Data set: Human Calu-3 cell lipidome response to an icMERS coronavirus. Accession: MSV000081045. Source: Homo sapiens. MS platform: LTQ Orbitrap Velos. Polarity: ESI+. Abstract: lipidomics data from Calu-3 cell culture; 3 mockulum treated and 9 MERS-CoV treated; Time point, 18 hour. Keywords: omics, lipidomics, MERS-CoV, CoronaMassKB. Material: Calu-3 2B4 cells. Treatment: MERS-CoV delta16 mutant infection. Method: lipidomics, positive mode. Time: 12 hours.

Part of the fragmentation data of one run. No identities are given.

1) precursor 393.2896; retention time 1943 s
71.0148 <15>
113.0497 <22>
114.0335 <15>
148.9439 <100>
149.9454 <86>
150.9324 <57>
167.0071 <24>
167.9927 <25>
168.9716 <17>
262.1026 <8>
263.1213 <7>
279.1643 <15>
280.1530 <60>
281.1314 <95>
335.4081 <16>
357.3962 <6>
375.3237 <31>
376.2673 <11>

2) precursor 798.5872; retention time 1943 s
97.0910 <8>
97.9462 <5>
149.1835 <6>
164.0276 <7>
184.0735 <100>
207.9983 <16>
217.7766 <5>
222.0146 <13>
256.9695 <7>
260.1450 <7>
529.5556 <7>
538.3250 <12>
662.1160 <6>

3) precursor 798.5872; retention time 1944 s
222.0784 <15>
591.7419 <18>
592.7087 <14>
599.6481 <27>
613.6714 <27>
657.3928 <51>
697.6218 <13>
713.2788 <25>
714.1697 <14>
722.2463 <15>
739.7319 <45>
740.7288 <25>
754.4565 <18>
756.4090 <20>
762.5880 <13>
763.4462 <14>
780.6670 <100>
781.7355 <33>

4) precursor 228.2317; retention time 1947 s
57.0153 <5>
88.1225 <21>
102.0730 <18>
110.0146 <9>
111.0124 <14>
114.1325 <14>
128.0882 <61>
144.0703 <6>
152.1435 <7>
158.2009 <8>
167.9929 <32>
169.0428 <11>
170.1334 <7>
172.0761 <12>
186.1465 <24>
193.0042 <66>
210.2306 <100>
211.2482 <46>

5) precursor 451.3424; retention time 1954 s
329.2406 <4>
366.0203 <4>
377.3253 <5>
386.8882 <4>
391.3690 <13>
392.3092 <7>
395.2398 <5>
415.4566 <12>
419.4187 <5>
423.5172 <5>
433.3940 <100>
434.3715 <20>

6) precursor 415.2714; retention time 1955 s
171.0055 <14>
172.0090 <7>
189.0161 <33>
190.0194 <16>
301.1413 <48>
302.1447 <100>
303.1471 <9>
415.2722 <24>

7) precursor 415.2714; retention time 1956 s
170.9048 <4>
301.0968 <48>
302.1157 <100>
303.1008 <12>

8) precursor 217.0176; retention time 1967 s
115.0766 <5>
129.1070 <9>
137.1463 <4>
154.9921 <39>
156.9876 <100>
157.9294 <9>
161.1820 <5>
167.9847 <6>
173.1196 <47>
175.1048 <9>
176.0521 <16>
189.1185 <9>
199.1665 <37>

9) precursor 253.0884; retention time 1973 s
59.0458 <20>
109.1203 <7>
138.0644 <14>
151.0871 <11>
165.1198 <12>
168.9860 <6>
178.2201 <7>
193.0660 <43>
195.0190 <52>
196.1447 <35>
197.1832 <9>
207.1828 <10>
209.2259 <7>
210.9874 <62>
217.2757 <16>
225.2479 <6>
235.2340 <100>
236.2240 <20>

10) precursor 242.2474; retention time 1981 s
85.0455 <4>
102.0862 <5>
127.0949 <9>
128.1082 <12>
156.0253 <4>
169.0032 <12>
179.1612 <14>
183.1225 <6>
184.1873 <16>
196.1359 <10>
200.1630 <29>
206.2019 <14>
207.1317 <14>
224.2166 <100>
225.0900 <63>

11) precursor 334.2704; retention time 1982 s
155.1963 <5>
161.1873 <4>
162.0660 <6>
166.1427 <9>
188.1658 <5>
190.1786 <5>
201.1578 <12>
222.1099 <15>
233.1953 <4>
246.2840 <13>
247.2172 <23>
249.1992 <5>
257.2636 <7>
274.1858 <13>
291.7461 <9>
296.3506 <4>
316.3545 <100>
317.2912 <31>

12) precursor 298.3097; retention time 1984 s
85.0971 <11>
88.0949 <29>
102.0317 <21>
130.0511 <6>
158.1392 <9>
198.2027 <7>
200.1710 <14>
214.1460 <15>
238.0970 <11>
239.1562 <10>
242.2418 <9>
245.1924 <10>
252.1887 <6>
256.2446 <7>
263.1720 <20>
280.2927 <73>
281.2354 <66>
298.3071 <100>

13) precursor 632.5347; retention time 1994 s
364.3713 <5>
475.4952 <4>
476.4770 <17>
477.4990 <20>
478.4708 <4>
518.4966 <25>
519.4775 <100>
520.4598 <31>

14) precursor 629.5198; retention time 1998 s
363.2534 <7>
431.3519 <5>
475.4438 <18>
476.4269 <25>
517.4483 <21>
518.4161 <100>
543.4517 <5>

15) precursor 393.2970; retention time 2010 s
109.0976 <9>
113.0052 <6>
123.0739 <7>
137.0660 <8>
148.9964 <15>
150.0375 <10>
151.0522 <8>
155.0167 <6>
280.1606 <9>
281.0987 <100>
333.2787 <13>
335.2759 <26>
337.2547 <10>
351.3255 <9>
357.3669 <12>
375.3178 <86>
376.2767 <45>
384.2922 <6>

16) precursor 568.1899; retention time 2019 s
371.1105 <44>
503.1992 <5>
507.4531 <6>
508.5007 <4>
519.1222 <100>
533.4667 <4>
549.4747 <11>
550.5347 <16>
551.4121 <7>

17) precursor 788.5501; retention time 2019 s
101.0595 <9>
111.0439 <30>
129.0546 <37>
147.0653 <9>
183.1017 <55>
184.0733 <36>
201.1122 <40>
255.1592 <20>
313.2374 <100>
401.2167 <9>
513.3414 <5>

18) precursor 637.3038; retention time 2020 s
337.0237 <7>
393.0866 <17>
525.1796 <39>
581.2427 <100>
637.3042 <12>

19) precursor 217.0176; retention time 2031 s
111.0439 <8>
114.0912 <4>
155.0705 <30>
157.0969 <3>
173.0810 <16>
177.0092 <1>
187.0041 <1>
189.0926 <1>
193.0232 <1>
199.0987 <2>
217.0183 <100>

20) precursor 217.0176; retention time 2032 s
114.0345 <11>
115.0722 <16>
131.0752 <5>
133.0942 <4>
155.0095 <29>
157.0379 <100>
158.0906 <6>
161.1006 <17>
173.1248 <45>
175.1098 <6>
176.0289 <5>
189.2130 <16>
198.1823 <5>
199.1774 <67>
199.9766 <4>

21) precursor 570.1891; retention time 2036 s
357.1091 <4>
371.1015 <16>
372.1094 <9>
373.1342 <25>
483.3280 <5>
485.1841 <5>
505.0580 <8>
512.5341 <6>
520.1119 <4>
521.1613 <100>
527.1086 <5>
551.5001 <18>
552.4033 <16>
553.4045 <32>

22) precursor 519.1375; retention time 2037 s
128.9534 <100>
165.0385 <47>
281.0513 <97>
404.2633 <42>
432.3362 <83>
479.7943 <54>

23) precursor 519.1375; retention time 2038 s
281.0026 <87>
299.1166 <16>
363.2672 <8>
364.3875 <6>
393.3363 <4>
415.2608 <6>
432.3716 <12>
433.4914 <5>
447.3943 <6>
459.3489 <9>
461.4537 <26>
463.4067 <5>
483.5330 <7>
500.4692 <16>
501.4840 <54>
502.4856 <14>
503.1746 <100>
510.4793 <5>

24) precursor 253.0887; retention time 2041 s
59.0282 <25>
111.0251 <6>
121.0674 <10>
137.0830 <7>
138.1136 <9>
151.0586 <10>
153.1313 <6>
177.1564 <8>
178.1132 <10>
188.9538 <6>
193.0728 <47>
195.0443 <62>
196.2187 <27>
207.1480 <20>
211.0559 <98>
217.1956 <25>
235.0786 <100>
236.2129 <22>

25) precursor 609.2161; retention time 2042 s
184.1245 <35>
355.0905 <16>
383.8306 <9>
397.3480 <7>
423.3338 <8>
477.6942 <7>
505.6868 <7>
523.9836 <10>
526.9677 <7>
527.6735 <8>
533.5117 <7>
549.3283 <26>
550.8544 <11>
551.6152 <11>
577.8777 <7>
590.6089 <48>
591.5670 <100>
592.4675 <43>

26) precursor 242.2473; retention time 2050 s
71.1012 <10>
83.1116 <13>
113.1281 <7>
123.0623 <8>
152.1277 <9>
165.1842 <8>
168.0601 <19>
182.0263 <56>
183.2058 <11>
184.0627 <19>
186.2093 <8>
187.1106 <17>
197.1105 <24>
200.1615 <18>
206.0175 <18>
207.2045 <32>
224.1454 <72>
225.2296 <100>

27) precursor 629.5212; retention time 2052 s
363.2746 <2>
431.3374 <19>
461.3350 <3>
475.3997 <8>
487.3998 <3>
517.3980 <37>
543.4625 <8>
614.5002 <2>
629.5231 <100>

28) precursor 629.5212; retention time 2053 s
364.2923 <4>
431.3600 <27>
461.3696 <6>
475.4270 <9>
487.4352 <10>
517.4153 <100>
543.4863 <16>

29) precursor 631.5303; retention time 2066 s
140.1071 <7>
363.2743 <8>
364.2786 <9>
389.2854 <3>
431.3365 <11>
432.3398 <30>
433.3426 <16>
475.3986 <19>
476.4030 <54>
477.4062 <22>
501.4106 <3>
517.3963 <4>
518.4017 <29>
519.4047 <23>
544.4645 <8>
545.4689 <6>
558.4827 <6>
631.5307 <100>

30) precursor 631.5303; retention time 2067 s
364.3210 <4>
365.4344 <4>
431.4005 <11>
432.3936 <23>
433.4034 <12>
462.3994 <4>
475.4891 <7>
476.4815 <22>
477.5118 <6>
488.4561 <7>
517.5062 <18>
518.4852 <100>
519.4626 <66>
544.5471 <15>
545.5351 <12>
